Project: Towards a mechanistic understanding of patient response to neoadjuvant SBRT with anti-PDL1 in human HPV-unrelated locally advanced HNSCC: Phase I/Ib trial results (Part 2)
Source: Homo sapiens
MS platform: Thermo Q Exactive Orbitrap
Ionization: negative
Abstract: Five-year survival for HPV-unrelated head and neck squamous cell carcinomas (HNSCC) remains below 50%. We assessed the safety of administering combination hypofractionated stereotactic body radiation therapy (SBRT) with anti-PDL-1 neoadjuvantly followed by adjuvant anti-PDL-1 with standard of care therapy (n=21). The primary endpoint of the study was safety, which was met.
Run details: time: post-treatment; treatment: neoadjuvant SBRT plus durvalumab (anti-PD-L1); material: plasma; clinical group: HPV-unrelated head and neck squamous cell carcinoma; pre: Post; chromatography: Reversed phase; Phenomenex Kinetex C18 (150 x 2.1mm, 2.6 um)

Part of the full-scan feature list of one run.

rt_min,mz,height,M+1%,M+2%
1.93,137.939,1.9e4,-,-
1.93,168.029,1.7e4,-,-
1.93,845.609,1.6e4,-,-
1.93,868.607,1.4e4,-,-
1.93,125.096,1.3e4,-,-
1.93,403.288,1.1e4,-,-
1.93,267.109,1.0e4,-,-
1.93,855.659,9.9e3,-,-
1.93,309.280,8.4e3,-,-
1.93,119.016,8.3e3,-,-
1.93,152.082,7.7e3,-,-
1.93,773.582,7.5e3,-,-
1.93,137.071,7.3e3,-,-
1.93,856.605,7.0e3,-,-
1.93,313.202,6.9e3,-,-
1.94,802.561,1.6e5,44,-
1.94,816.576,1.0e5,47,-
1.94,804.575,9.3e4,44,15
1.94,171.138,8.7e4,-,-
1.94,365.164,8.1e4,19,-
1.94,256.192,7.6e4,-,-
1.94,747.566,7.1e4,48,14
1.94,453.271,6.6e4,24,-
1.94,818.591,6.1e4,49,13
1.94,761.582,5.5e4,36,16
1.94,826.561,5.5e4,52,-
1.94,283.264,5.3e4,23,-
1.94,830.592,4.8e4,53,-
1.94,828.576,4.4e4,50,-
1.94,840.576,4.1e4,50,-
1.94,842.591,3.5e4,56,-
1.94,303.145,3.5e4,-,-
1.94,357.123,3.0e4,-,-
1.94,429.180,2.6e4,26,-
1.94,221.103,2.4e4,-,-
1.94,411.170,2.2e4,-,-
1.94,371.138,1.7e4,-,-
1.94,792.531,1.5e4,57,-
1.94,468.289,1.5e4,-,-
1.94,745.550,1.4e4,-,-
1.94,407.265,1.3e4,-,-
1.94,857.674,1.3e4,52,-
1.94,419.151,1.2e4,-,-
1.94,775.597,1.2e4,63,-
1.94,766.540,1.1e4,-,-
1.94,389.274,1.1e4,-,-
1.94,560.330,1.0e4,-,-
1.94,871.690,1.0e4,-,-
1.94,391.289,9.7e3,-,-
1.94,306.201,9.4e3,-,-
1.94,327.218,9.3e3,-,-
1.94,444.142,8.9e3,-,-
1.94,759.566,8.2e3,-,-
1.94,852.575,8.2e3,-,-
1.94,789.613,7.9e3,-,-
1.94,329.288,6.8e3,-,-
1.94,403.252,6.8e3,-,-
1.94,279.164,7.7e4,-,-
1.94,249.113,4.4e4,-,-
1.94,323.169,1.9e4,-,-
1.94,183.010,1.4e4,-,-
1.94,737.538,7.0e3,-,-
1.95,309.174,1.8e5,13,-
1.95,255.160,4.7e4,-,-
1.95,290.197,2.6e4,-,-
1.96,267.124,1.4e5,-,-
1.96,305.216,8.3e4,19,-
1.96,141.091,8.1e4,-,-
1.96,299.198,3.2e4,-,-
1.96,152.034,2.8e4,-,-
1.96,272.187,1.5e4,-,-
1.96,443.196,9.6e3,-,-
1.96,130.094,8.7e3,-,-
1.97,724.420,1.9e5,52,-
1.97,530.302,1.7e5,25,30
1.97,480.310,1.4e5,26,4
1.97,353.200,1.1e5,-,-
1.97,215.165,6.7e4,-,-
1.97,173.060,6.7e4,-,-
1.97,202.063,6.2e4,-,-
1.97,175.075,5.6e4,-,-
1.97,421.227,5.2e4,-,-
1.97,184.052,3.1e4,-,-
1.97,391.195,1.8e4,-,-
1.97,612.261,1.8e4,51,-
1.97,608.318,1.8e4,-,-
1.97,141.070,1.3e4,-,-
1.97,537.330,1.2e4,-,-
1.97,622.334,1.1e4,-,-
1.97,383.175,8.3e3,-,-
1.97,598.348,7.9e3,-,-
1.97,810.530,6.1e3,-,-
1.98,557.320,4.9e4,-,-
1.98,323.190,3.7e4,-,-
1.98,329.233,6.3e3,-,-
1.98,800.544,5.8e3,-,-
1.98,788.545,5.3e3,-,-
1.98,733.550,5.1e3,-,-
1.98,199.133,1.3e5,11,-
1.98,367.215,1.6e4,-,-
1.98,112.987,1.3e4,-,-
1.99,270.208,9.9e4,-,-
1.99,213.149,7.3e4,-,-
1.99,337.206,6.7e4,-,-
1.99,370.070,6.0e4,-,-
1.99,283.191,5.0e4,18,-
1.99,201.149,3.7e4,-,-
1.99,307.195,3.5e4,-,-
1.99,177.091,3.1e4,-,-
1.99,285.207,1.5e4,-,-
1.99,237.149,9.8e3,-,-
2.00,257.176,7.5e4,-,-
2.00,742.538,4.2e3,-,-
2.02,556.318,3.9e4,-,-
2.02,268.192,1.7e4,-,-
2.02,425.185,1.3e4,-,-
2.02,343.212,1.2e4,-,-
2.02,869.611,4.5e3,-,-
2.03,229.181,2.1e4,-,-
2.03,832.602,1.1e4,-,-
2.03,193.086,1.2e4,-,-
2.03,855.596,8.7e3,-,-
2.03,251.105,8.2e3,-,-
2.03,180.077,6.3e3,-,-
2.03,218.104,6.2e3,-,-
2.04,223.028,5.4e4,-,-
2.04,167.107,2.5e4,-,-
2.04,128.011,2.0e4,-,-
2.04,405.268,1.8e4,-,-
2.04,443.242,9.0e3,-,-
2.04,176.082,6.9e3,-,-
2.04,255.100,6.7e3,-,-
2.04,820.558,5.5e3,-,-
2.06,271.192,2.5e4,-,-
2.07,230.104,7.8e3,-,-
2.08,282.207,3.6e4,-,-
2.09,227.165,9.4e4,-,-
2.09,114.008,4.8e4,-,-
2.09,129.045,1.1e4,-,-
2.09,122.054,1.0e4,-,-
2.09,178.025,9.6e3,-,-
2.10,473.218,6.3e4,-,-
2.12,112.003,2.0e4,-,-
2.12,99.006,2.0e4,-,-
2.13,169.122,9.5e4,-,-
2.13,459.202,4.6e4,-,-
2.13,533.406,2.4e4,-,-
2.14,519.390,2.2e4,-,-
2.14,135.006,2.0e4,-,-
2.16,83.995,2.9e4,-,-
2.16,179.023,2.9e4,-,-
2.16,210.065,2.0e4,-,-
2.17,114.008,1.1e5,-,-
2.17,133.003,4.0e4,-,-
2.18,82.040,1.8e5,-,-
2.18,111.019,1.8e5,-,-
2.18,93.019,1.8e5,-,-
2.18,160.050,1.5e5,-,-
2.18,135.019,1.4e5,-,-
2.18,132.006,1.3e5,-,-
2.18,67.029,1.2e5,-,-
2.18,107.995,9.9e4,-,-
2.18,115.014,9.3e4,-,-
2.18,93.027,8.6e4,-,-
2.18,125.034,8.4e4,-,-
2.18,137.034,8.4e4,-,-
2.18,77.013,8.2e4,-,-
2.18,75.007,8.2e4,-,-
2.18,126.030,8.1e4,-,-
2.18,118.014,7.7e4,-,-
2.18,84.008,6.9e4,-,-
2.18,109.022,6.3e4,-,-
2.18,241.047,5.1e4,-,-
2.18,124.998,4.6e4,-,-
2.18,140.045,4.5e4,-,-
2.18,105.027,4.3e4,-,-
2.18,195.067,4.1e4,-,-
2.18,186.030,4.0e4,-,-
2.18,211.062,3.9e4,-,-
2.18,72.992,3.8e4,-,-
2.18,127.014,3.8e4,-,-
2.18,110.023,3.7e4,-,-
2.18,112.014,3.4e4,-,-
2.18,191.020,3.3e4,-,-
2.18,228.089,3.1e4,-,-
2.18,266.116,3.0e4,-,-
2.18,164.057,2.9e4,-,-
2.18,142.003,2.5e4,-,-
2.18,159.018,2.2e4,-,-
2.19,151.025,1.8e5,-,-
2.19,189.041,1.3e5,-,-
2.19,202.073,1.3e5,-,-
2.19,202.036,1.2e5,-,-
2.19,204.052,1.0e5,-,-
2.19,201.052,9.9e4,-,-
2.19,164.045,9.1e4,-,-
2.19,252.064,7.2e4,-,-
2.19,176.045,6.5e4,-,-
2.19,125.017,6.1e4,-,-
2.19,241.084,6.1e4,-,-
2.19,137.022,6.1e4,-,-
2.19,228.052,6.0e4,-,-
2.19,243.063,5.1e4,-,-
2.19,201.077,5.0e4,-,-
2.19,226.036,4.8e4,-,-
2.19,147.043,4.5e4,-,-
2.19,199.049,4.4e4,-,-
2.19,217.047,3.9e4,-,-
2.19,231.063,3.8e4,-,-
2.19,185.070,3.7e4,-,-
2.19,240.100,3.6e4,-,-
2.19,212.021,3.6e4,-,-
2.19,145.022,3.5e4,-,-
2.19,136.998,3.4e4,-,-
2.19,366.221,3.4e4,-,-
2.19,178.025,3.2e4,-,-
2.19,188.045,3.2e4,-,-
2.19,164.009,3.1e4,-,-
2.19,206.031,3.1e4,-,-
2.19,125.009,3.1e4,-,-
2.19,83.000,3.0e4,-,-
2.19,278.079,2.8e4,-,-
2.19,253.809,2.8e4,-,-
2.19,141.029,2.6e4,-,-
2.19,215.057,2.6e4,-,-
2.19,239.032,2.5e4,-,-
2.19,177.041,1.4e5,-,-
2.19,238.048,7.2e4,-,-
2.19,151.014,3.3e4,-,-
2.19,176.033,3.1e4,-,-
2.19,150.041,3.1e4,-,-
2.19,151.061,2.8e4,-,-
2.20,154.027,1.3e5,-,-
2.20,96.019,9.2e4,-,-
2.20,109.998,8.9e4,-,-
2.20,120.043,8.2e4,-,-
2.20,139.025,7.7e4,-,-
2.20,99.990,7.5e4,-,-
2.20,140.009,6.9e4,-,-
2.20,135.042,5.1e4,-,-
2.20,122.011,4.9e4,-,-
2.20,134.046,3.5e4,-,-
2.20,145.046,3.2e4,-,-
2.20,161.022,3.2e4,-,-
2.20,205.026,2.9e4,-,-
2.20,88.005,2.7e4,-,-
2.20,106.016,1.3e5,-,-
2.20,128.024,1.3e5,-,-
2.20,104.011,1.2e5,-,-
2.20,105.008,8.8e4,-,-
2.20,109.014,5.3e4,-,-
2.20,134.018,3.9e4,-,-
2.20,139.014,3.5e4,-,-
2.20,117.032,3.4e4,-,-
2.22,114.018,2.9e4,-,-
2.22,175.036,3.0e4,-,-
2.23,148.025,1.8e5,-,-
2.23,171.041,1.6e5,-,-
2.23,160.038,1.3e5,-,-
2.23,176.057,9.6e4,-,-
2.23,187.036,7.8e4,-,-
2.23,226.073,6.4e4,-,-
2.23,240.064,6.3e4,-,-
2.23,179.056,5.9e4,-,-
2.23,165.004,5.8e4,-,-
2.23,212.068,5.7e4,-,-
2.23,161.033,5.4e4,-,-
2.23,197.034,5.1e4,-,-
2.23,132.043,4.6e4,-,-
2.23,157.038,4.5e4,-,-
2.23,189.052,4.1e4,-,-
2.23,230.068,4.1e4,-,-
2.23,232.037,3.7e4,-,-
2.23,131.023,3.5e4,-,-
2.23,162.053,3.3e4,-,-
2.23,249.064,3.1e4,-,-
2.23,253.048,2.9e4,-,-
2.23,204.088,2.4e4,-,-
2.24,169.015,1.7e5,-,-
2.24,212.057,1.6e5,-,-
2.24,225.052,1.5e5,-,-
2.24,162.030,1.3e5,-,-
2.24,121.039,1.3e5,-,-
2.24,160.014,1.2e5,-,-
2.24,121.003,1.2e5,-,-
2.24,192.031,1.0e5,-,-
2.24,197.046,1.0e5,-,-
2.24,214.073,9.4e4,-,-
2.24,187.025,9.4e4,-,-
2.24,148.038,9.3e4,-,-
2.24,234.053,7.4e4,-,-
2.24,219.042,7.3e4,-,-
2.24,191.057,6.7e4,-,-
2.24,196.050,6.3e4,-,-
2.24,173.009,5.8e4,-,-
2.24,251.068,5.1e4,-,-
2.24,264.064,5.0e4,-,-
2.24,162.049,4.9e4,-,-
2.24,117.008,4.7e4,-,-
2.24,224.032,4.4e4,-,-
2.24,218.068,4.4e4,-,-
2.24,203.057,4.4e4,-,-
2.24,185.010,4.2e4,-,-
2.24,137.009,4.2e4,-,-
2.24,192.052,4.1e4,-,-
2.24,96.031,4.1e4,-,-
2.24,172.014,3.4e4,-,-
2.24,256.059,3.3e4,-,-
2.24,236.057,3.3e4,-,-
2.24,120.032,2.9e4,-,-
2.24,198.065,2.8e4,-,-
2.24,214.060,2.8e4,-,-
2.24,240.052,2.7e4,-,-
2.24,279.075,2.6e4,-,-
2.24,183.030,1.8e5,-,-
2.24,181.051,1.4e5,-,-
2.24,193.026,1.2e5,-,-
2.24,169.026,1.1e5,-,-
2.24,196.026,1.1e5,-,-
2.24,239.068,8.9e4,-,-
2.24,181.026,8.4e4,-,-
2.24,224.057,7.2e4,-,-
2.24,131.043,6.9e4,-,-
2.24,185.021,6.7e4,-,-
2.24,179.035,5.7e4,-,-
2.24,153.019,5.4e4,-,-
2.24,209.021,5.4e4,-,-
2.24,250.048,5.1e4,-,-
2.24,147.019,4.9e4,-,-
2.24,254.079,4.9e4,-,-
2.24,181.039,4.7e4,-,-
2.24,220.037,4.7e4,-,-
2.24,195.030,4.4e4,-,-
2.24,213.041,3.8e4,-,-
2.24,193.039,3.7e4,-,-
2.24,185.065,3.7e4,-,-
2.24,247.048,3.0e4,-,-
2.24,212.021,3.0e4,-,-
2.24,265.059,2.5e4,-,-
2.24,237.064,2.4e4,-,-
2.25,165.020,1.3e5,-,-
2.25,170.010,1.1e5,-,-
2.25,172.038,9.4e4,-,-
2.25,168.043,8.8e4,-,-
2.25,170.035,8.0e4,-,-
2.25,158.059,8.0e4,-,-
2.25,170.022,7.7e4,-,-
2.25,140.012,6.4e4,-,-
2.25,66.016,6.2e4,-,-
2.25,169.034,4.8e4,-,-
2.25,208.050,4.7e4,-,-
2.25,127.016,4.7e4,-,-
2.25,162.017,4.4e4,-,-
2.25,179.023,4.4e4,-,-
2.25,262.084,4.0e4,-,-
2.25,178.049,3.8e4,-,-
2.25,168.019,3.8e4,-,-
2.25,210.065,3.7e4,-,-
2.25,194.021,3.7e4,-,-
2.25,180.018,3.7e4,-,-
2.25,226.061,3.7e4,-,-
2.25,247.073,3.7e4,-,-
2.25,199.045,3.3e4,-,-
2.25,189.060,3.1e4,-,-
2.25,291.075,2.9e4,-,-
2.26,193.051,2.8e4,-,-
2.27,180.031,1.9e5,-,-
2.27,79.029,1.9e5,-,-
2.27,160.062,1.8e5,-,-
2.27,105.032,1.8e5,-,-
2.27,227.068,1.5e5,-,-
2.27,129.032,1.5e5,-,-
2.27,98.035,1.4e5,-,-
2.27,97.039,1.3e5,-,-
2.27,105.044,1.3e5,-,-
2.27,119.047,1.3e5,-,-
2.27,129.019,1.1e5,-,-
2.27,183.054,1.1e5,-,-
2.27,222.053,1.1e5,-,-
2.27,123.006,1.1e5,-,-
2.27,158.022,1.0e5,-,-
2.27,133.027,9.9e4,-,-
2.27,215.032,9.6e4,-,-
2.27,250.084,8.7e4,-,-
2.27,105.019,8.1e4,-,-
2.27,154.040,8.0e4,-,-
2.27,171.054,7.9e4,-,-
2.27,100.014,7.8e4,-,-
2.27,156.043,7.7e4,-,-
2.27,173.057,7.6e4,-,-
2.27,208.037,7.5e4,-,-
2.27,106.027,7.1e4,-,-
2.27,144.039,6.8e4,-,-
2.27,208.026,6.0e4,-,-
2.27,164.033,6.0e4,-,-
2.27,167.020,6.0e4,-,-
2.27,156.038,5.7e4,-,-
2.27,184.050,5.5e4,-,-
2.27,212.045,5.5e4,-,-
2.27,148.001,5.4e4,-,-
